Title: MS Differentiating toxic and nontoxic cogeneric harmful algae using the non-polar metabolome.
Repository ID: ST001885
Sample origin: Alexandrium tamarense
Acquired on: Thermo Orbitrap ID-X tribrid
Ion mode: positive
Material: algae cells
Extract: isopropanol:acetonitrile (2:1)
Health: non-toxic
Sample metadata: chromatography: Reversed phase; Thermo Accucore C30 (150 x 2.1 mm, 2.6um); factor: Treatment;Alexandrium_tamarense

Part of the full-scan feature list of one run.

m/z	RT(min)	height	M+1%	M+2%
151.035	0.73	4.0e6	7	83
170.066	0.73	3.8e6	12	15
192.159	0.74	9.0e6	10	-
194.060	0.74	7.4e6	10	14
347.145	0.74	5.7e6	16	2
171.044	0.74	3.3e6	9	-
285.145	0.75	7.2e6	13	-
227.057	0.76	1.5e7	12	42
696.438	0.76	4.8e6	31	5
341.037	0.76	4.6e6	25	64
352.066	0.76	3.2e6	16	13
237.085	0.77	4.4e7	6	13
388.254	0.77	1.6e7	15	2
476.306	0.77	1.6e7	19	1
520.333	0.77	1.3e7	24	3
311.108	0.77	1.2e7	5	47
351.066	0.77	1.2e7	5	24
564.359	0.77	1.1e7	28	4
608.385	0.77	8.3e6	27	5
652.411	0.77	6.0e6	33	7
344.228	0.78	1.6e7	17	2
432.280	0.78	1.6e7	18	1
169.110	0.78	7.5e6	6	10
710.453	0.78	7.0e6	31	5
327.201	0.78	6.7e6	12	-
283.175	0.78	6.3e6	12	-
238.086	0.78	5.3e6	14	13
260.113	0.78	3.6e6	8	-
300.202	0.78	3.5e6	11	-
358.244	0.79	6.2e7	17	1
402.270	0.79	6.1e7	19	1
446.296	0.79	3.9e7	22	2
490.322	0.79	3.3e7	25	2
534.348	0.79	2.7e7	27	3
679.512	0.79	2.4e7	37	8
578.375	0.79	2.1e7	29	4
622.401	0.79	1.4e7	32	5
666.427	0.79	9.5e6	35	5
453.343	0.79	9.3e6	26	-
341.217	0.79	6.4e6	16	-
